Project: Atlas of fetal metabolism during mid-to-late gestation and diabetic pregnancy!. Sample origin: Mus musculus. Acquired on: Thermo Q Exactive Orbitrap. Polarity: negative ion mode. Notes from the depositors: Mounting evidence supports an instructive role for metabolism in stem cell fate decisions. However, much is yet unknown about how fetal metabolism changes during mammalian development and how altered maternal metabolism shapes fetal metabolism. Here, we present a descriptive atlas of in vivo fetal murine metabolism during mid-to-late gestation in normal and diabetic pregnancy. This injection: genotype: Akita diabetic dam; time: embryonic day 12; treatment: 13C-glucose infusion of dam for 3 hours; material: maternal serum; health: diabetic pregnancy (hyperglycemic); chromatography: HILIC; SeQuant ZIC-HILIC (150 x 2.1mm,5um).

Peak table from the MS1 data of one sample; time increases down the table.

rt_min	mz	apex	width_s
11.43	265.0771	2.1e4	21
11.43	305.0694	1.6e4	21
11.49	182.9301	6.0e4	36
11.49	162.8918	3.4e4	32
11.49	160.8909	2.6e4	32
11.49	272.0176	2.2e4	49
11.49	159.8924	2.2e4	32
11.49	242.8715	2.1e4	25
11.55	136.9605	6.5e4	56
11.55	240.8695	5.3e4	28
11.55	238.8689	4.0e4	28
11.55	182.9810	3.9e4	36
11.55	248.0222	3.6e4	25
11.55	234.8708	3.5e4	28
11.55	237.8699	3.4e4	28
11.55	239.8701	1.9e4	32
11.55	236.8688	1.9e4	21
11.55	164.8939	1.4e4	28
11.60	312.0098	2.3e4	42
11.60	260.8912	2.1e4	46
11.60	238.9091	2.0e4	49
11.60	274.9052	1.6e4	53
11.60	167.9425	1.4e4	46
11.67	158.9424	1.2e5	56
11.67	118.9499	1.1e5	60
11.67	204.9118	7.2e4	53
11.67	206.9485	5.8e4	49
11.67	196.9275	5.0e4	53
11.67	286.0119	4.0e4	53
11.67	182.9442	3.4e4	32
11.67	236.9202	2.8e4	46
11.67	244.9046	2.7e4	42
11.67	214.9382	2.6e4	49
11.67	174.9162	2.5e4	56
11.67	307.9940	2.0e4	39
11.67	258.9024	1.6e4	39
11.67	134.9238	1.6e4	53
11.73	188.9378	1.6e5	53
11.73	174.9454	1.2e5	89
11.73	206.0453	9.1e4	93
11.73	224.9144	7.6e4	49
11.73	250.0355	7.5e4	93
11.73	228.9305	7.4e4	42
11.73	250.9465	5.7e4	53
11.73	134.9714	4.0e4	53
11.73	194.9388	3.5e4	52
11.73	320.8941	3.4e4	39
11.73	290.0281	2.9e4	46
11.73	314.8851	2.8e4	43
11.73	264.9072	2.6e4	39
11.73	240.8885	2.2e4	46
11.73	294.9029	2.1e4	46
11.73	194.9507	1.5e4	35
11.78	182.9375	1.0e5	28
11.78	140.9765	9.5e4	60
11.78	94.9914	8.0e4	73
11.78	328.9235	5.1e4	53
11.78	254.9180	3.2e4	39
11.78	300.9015	2.0e4	46
11.78	360.8673	1.9e4	35
11.78	162.9589	1.8e4	28
11.78	260.9278	1.8e4	39
11.78	178.9018	1.8e4	45
11.78	358.8776	1.7e4	32
11.78	398.8707	1.7e4	25
11.78	299.9120	1.6e4	36
11.84	231.9908	3.9e4	25
11.84	394.0761	2.6e4	28
11.90	357.0257	3.4e4	21
11.90	323.1445	3.0e4	24
11.90	327.0302	2.9e4	14
11.90	158.1253	1.7e4	368
11.90	365.0145	1.5e4	14
11.90	138.9088	1.4e4	41
11.96	182.9348	1.3e5	92
11.96	287.0378	8.3e4	37
11.96	153.0652	5.0e4	31
11.96	94.9687	2.4e4	95
11.96	191.0489	2.4e4	71
11.96	303.0117	2.1e4	34
11.96	381.0874	1.8e4	27
11.96	276.8939	1.7e4	76
11.96	351.0184	1.7e4	27
12.02	194.9044	3.8e5	57
12.02	291.0540	9.6e4	34
12.02	117.9270	7.9e4	47
12.02	195.9043	6.0e4	54
12.02	267.0355	5.2e4	34
12.02	246.9906	5.1e4	24
12.02	343.0328	4.3e4	30
12.02	455.1253	3.3e4	30
12.02	166.0498	3.2e4	189
12.02	476.1429	3.1e4	30
12.02	114.9325	3.0e4	54
12.02	305.0614	3.0e4	35
12.02	307.0278	2.3e4	34
12.02	196.8931	2.2e4	37
12.02	251.9616	2.1e4	42
12.02	249.1484	1.9e4	329
12.02	359.1056	1.6e4	24
12.02	135.0547	1.5e4	28
12.02	374.1326	1.5e4	30
12.02	316.8882	1.5e4	99
12.02	265.0456	1.4e4	20
12.07	433.1428	1.9e5	24
12.07	251.0614	1.7e5	30
12.07	145.0919	1.4e5	20
12.07	269.0721	1.1e5	30
12.07	216.9270	7.5e4	83
12.07	308.0562	7.4e4	89
12.07	306.0752	6.8e4	93
12.07	281.0298	6.4e4	27
12.07	245.0533	6.2e4	27
12.07	385.0145	6.0e4	27
12.07	223.0867	5.5e4	34
12.07	154.0604	5.2e4	30
12.07	115.9190	4.8e4	27
12.07	272.8821	4.4e4	88
12.07	145.0729	4.2e4	10
12.07	199.0684	4.0e4	27
12.07	118.0493	3.8e4	60
12.07	447.0061	3.7e4	30
12.07	245.0223	3.6e4	27
12.07	321.0583	3.6e4	27
12.07	356.8964	3.5e4	58
12.07	201.0633	3.4e4	27
12.07	457.0180	2.6e4	27
12.07	185.0279	2.6e4	44
12.07	397.0390	2.5e4	27
12.07	191.0897	2.5e4	64
12.07	425.0239	2.3e4	24
12.07	301.0641	2.2e4	27
12.07	553.1012	2.0e4	17
12.07	118.9252	2.0e4	44
12.07	459.1406	2.0e4	24
12.07	338.8852	1.9e4	62
12.07	429.1584	1.9e4	17
12.07	145.0704	1.8e4	17
12.07	285.0148	1.8e4	20
12.07	156.0652	1.7e4	285
12.07	377.1604	1.6e4	24
12.13	237.1232	3.8e5	375
12.13	229.0792	3.4e5	27
12.13	169.0967	2.9e5	33
12.13	353.1767	2.1e5	24
12.13	291.2027	2.0e5	20
12.13	241.0849	1.7e5	27
12.13	243.0739	1.4e5	24
12.13	146.0937	1.1e5	20
12.13	419.1482	1.1e5	24
12.13	481.2707	1.0e5	17
12.13	345.0581	8.8e4	27
12.13	397.1662	8.6e4	24
12.13	334.1404	7.7e4	30
12.13	356.1845	7.7e4	27
12.13	329.1581	7.4e4	20
12.13	96.9585	7.3e4	76
12.13	351.1813	6.7e4	27
12.13	170.9954	6.5e4	263
12.13	427.0064	5.9e4	34
12.13	423.0353	5.3e4	23
12.13	479.2757	4.6e4	20
12.13	521.2630	4.1e4	20
12.13	601.2298	4.1e4	20
12.13	413.1392	4.1e4	24
12.13	449.1168	3.7e4	24
12.13	165.0628	3.4e4	27
12.13	325.1604	3.3e4	24
12.13	349.0298	3.1e4	30
12.13	435.1218	3.0e4	27
12.13	181.0575	2.9e4	23
12.13	591.1222	2.9e4	20
12.13	143.0809	2.9e4	27
12.13	120.0109	2.7e4	271
12.13	369.1507	2.6e4	24
12.13	190.9500	2.6e4	20
12.13	497.2448	2.4e4	17
12.13	504.9841	2.4e4	30
12.13	417.1531	2.3e4	24
12.13	587.2347	2.3e4	20
12.13	192.9101	2.2e4	60
12.13	595.0931	2.1e4	20
12.13	574.0681	2.1e4	27
12.13	545.2472	2.0e4	17
12.13	265.0471	2.0e4	20
12.13	475.1331	2.0e4	24
12.13	344.0617	1.9e4	27
12.13	285.0920	1.8e4	17
12.13	513.1448	1.6e4	13
12.13	428.9945	1.5e4	24
12.13	226.1073	1.4e4	239
12.13	535.1257	1.4e4	20
12.19	145.0784	2.1e5	13
12.19	145.0489	1.2e5	30
12.19	145.1424	1.1e5	27
12.19	145.1141	9.1e4	27
12.19	278.9194	4.3e4	58
12.19	293.1748	3.7e4	362
12.19	327.0480	3.4e4	23
12.19	445.0169	3.3e4	30
12.19	524.9830	2.6e4	30
12.19	367.0402	2.5e4	27
12.19	188.0916	2.2e4	74
12.19	615.0930	1.9e4	24
12.19	260.9089	1.7e4	173
12.19	196.9018	1.6e4	60
12.19	331.1804	1.5e4	20
12.19	127.0748	1.4e4	359
12.24	389.0220	2.1e4	30
12.24	448.9882	1.6e4	34
12.29	320.0608	8.9e4	26
12.29	466.9986	2.9e4	34
12.29	379.0409	1.4e4	34
12.35	182.9873	1.0e5	46
12.35	184.9315	4.2e4	54
12.40	341.1902	1.7e5	23
12.40	363.1724	5.1e4	16
12.40	182.9792	3.5e4	30
12.40	319.2087	2.1e4	16
12.40	439.1667	1.4e4	13
12.40	447.1542	1.4e4	13
12.46	171.0761	2.4e4	305
12.46	182.9262	1.7e4	99
12.46	493.3194	1.7e4	13
12.51	173.0419	6.2e4	30
12.51	315.0439	4.9e4	33
12.51	182.9461	3.3e4	40
12.51	173.0872	2.7e4	23
12.51	395.0461	2.4e4	33
12.51	173.1171	2.1e4	27
12.51	309.0358	1.6e4	30
12.51	294.0655	1.4e4	24
12.57	173.1267	1.2e5	17
12.57	173.0772	9.8e4	17
12.57	451.0413	5.6e4	37
12.57	377.0356	3.3e4	30
12.57	295.0414	3.0e4	37
12.57	317.0231	2.0e4	37
12.57	473.0227	1.5e4	30
12.57	321.0835	1.5e4	24
12.57	667.4301	1.5e4	17
12.57	387.1117	1.4e4	27
12.62	521.3252	4.4e5	20
12.62	271.0802	1.8e5	33
12.62	174.1004	1.3e5	27
12.62	543.3071	1.3e5	20
12.62	178.0583	1.3e5	30
12.62	384.1906	1.2e5	33
12.62	257.0856	1.2e5	33
12.62	445.1911	1.0e5	23
12.62	182.9558	8.5e4	61
12.62	211.0588	7.9e4	33
12.62	695.4366	7.7e4	20
12.62	565.2890	7.6e4	20
12.62	156.0762	7.4e4	27
12.62	467.1729	5.9e4	27
12.62	385.1704	5.8e4	20
12.62	355.0538	4.8e4	33
12.62	80.9636	4.2e4	395
12.62	475.1600	4.2e4	27
12.62	251.0930	3.9e4	27
12.62	619.3021	3.9e4	20
12.62	717.4182	3.8e4	17
12.62	407.1519	3.8e4	24
12.62	489.1548	3.7e4	27
12.62	583.3253	3.1e4	20
12.62	641.2845	2.7e4	17
12.62	184.9527	2.6e4	72
12.62	580.2830	2.6e4	20
12.62	329.0700	2.3e4	27
12.62	372.0679	2.1e4	27
12.62	739.3995	2.1e4	13
12.62	569.1570	2.0e4	20
12.62	435.1675	1.9e4	20
12.62	433.1723	1.8e4	17
12.62	529.1645	1.6e4	17
12.62	547.1754	1.6e4	17
12.62	491.1336	1.5e4	20
12.62	663.2665	1.5e4	13
12.62	651.1050	1.4e4	17
12.62	433.0307	1.4e4	17
12.68	235.0776	1.9e5	37
12.68	391.1784	1.6e5	27
12.68	293.0621	1.6e5	33
12.68	182.9901	1.2e5	156
12.68	183.0273	1.1e5	20
12.68	173.1289	9.9e4	24
12.68	173.0793	9.7e4	20
12.68	373.0643	7.9e4	33
12.68	173.1617	6.4e4	20
12.68	362.1464	4.8e4	37
12.68	184.9880	4.3e4	74
12.68	558.3012	3.3e4	20
12.68	485.0240	2.7e4	30
12.68	347.0679	2.6e4	30
12.68	407.0469	2.5e4	30
12.68	273.0597	2.1e4	33
12.68	104.9985	1.9e4	176
12.68	417.0280	1.8e4	33
12.68	587.2707	1.8e4	17
12.68	629.1231	1.6e4	20
12.68	453.1781	1.5e4	17
12.68	511.1362	1.4e4	17
12.74	279.0675	1.2e5	37
12.74	182.9371	1.2e5	17
12.74	301.0494	8.4e4	40
12.74	455.0127	3.7e4	37
12.74	251.0517	2.8e4	37
12.74	190.9911	2.3e4	20
12.74	94.9695	2.1e4	20
12.74	173.1138	2.0e4	27
12.79	184.9336	4.0e4	30
12.79	476.9944	2.3e4	33
12.79	173.1657	2.1e4	24
12.79	337.0257	1.5e4	37
12.85	138.9859	4.3e4	137
12.90	383.2121	3.2e4	20
12.90	242.9601	2.5e4	96
12.90	361.2302	2.4e4	20
12.96	317.8726	3.6e4	24
12.96	184.9307	3.3e4	21
12.96	241.9639	1.5e4	96
13.02	380.9040	2.7e4	102
13.02	302.9269	2.1e4	92
13.02	264.9422	1.8e4	63
13.02	278.9274	1.5e4	134
13.07	198.9528	2.1e5	155
13.07	209.1005	1.7e5	28
13.07	112.9357	1.1e5	24
13.07	249.0933	3.8e4	31
13.07	260.9281	3.2e4	112
13.07	307.0779	2.9e4	28
13.07	285.0958	2.6e4	28
13.07	315.0646	2.3e4	24
13.07	300.9019	2.0e4	196
13.07	398.2061	1.8e4	21
13.07	192.0741	1.8e4	24
13.07	225.0745	1.6e4	24
13.07	221.9348	1.4e4	87
13.14	182.8967	1.0e5	64
13.14	164.9824	3.8e4	99
13.14	219.9385	3.1e4	122
13.14	293.0831	2.8e4	24
13.14	259.9195	2.7e4	152
13.14	277.9302	2.5e4	130
13.14	163.9859	1.8e4	110
13.19	94.9914	1.7e5	67
13.19	220.9349	1.1e5	108
13.19	197.9564	5.5e4	148
13.19	160.9680	2.6e4	141
13.19	199.9524	2.4e4	124
13.19	360.8673	1.9e4	87
13.25	298.9123	1.6e5	126
13.25	258.9199	1.5e5	172
13.25	276.9306	1.3e5	162
13.25	320.8945	6.9e4	123
13.25	257.9236	3.8e4	159
13.25	182.9794	2.5e4	62
13.25	400.8591	1.5e4	98
13.25	378.8782	1.4e4	105
13.31	234.9824	1.7e4	196
13.37	183.0291	9.2e4	25
13.37	336.8970	8.2e4	183
13.37	182.9867	7.6e4	28
13.37	297.9160	4.3e4	126
13.37	275.9341	3.7e4	94
13.37	280.9019	3.5e4	126
13.37	398.8710	2.6e4	144
13.37	94.9686	2.3e4	28
13.43	254.9806	6.9e4	25
13.43	136.9605	4.0e4	196
13.43	358.8788	3.8e4	119
13.43	319.8977	2.0e4	161
13.43	260.9168	1.5e4	144
13.43	238.9857	1.5e4	14
13.49	335.9006	2.4e4	122
13.49	282.9098	1.4e4	190
13.54	360.8866	2.8e4	189
13.54	180.9507	1.9e4	199
13.60	118.9499	6.4e4	200
13.60	184.9888	3.5e4	56
13.60	286.0121	2.1e4	179
13.66	167.0561	5.8e4	379
13.66	214.9382	1.5e4	169
13.78	183.0262	7.7e4	25
13.78	94.9684	2.2e4	25
13.84	260.8726	2.7e5	25
13.84	398.8225	1.6e5	25
13.84	282.8545	8.5e4	28
13.84	118.9406	7.8e4	28
13.84	252.9232	5.3e4	60
13.84	420.8046	4.5e4	25
13.84	358.8362	4.0e4	25
13.84	378.8417	3.6e4	28
13.84	198.9074	2.6e4	25
13.84	276.8464	2.6e4	25
13.84	322.8468	2.4e4	28
13.84	442.7865	2.3e4	18
13.84	471.9594	2.1e4	25
13.84	240.8948	1.9e4	21
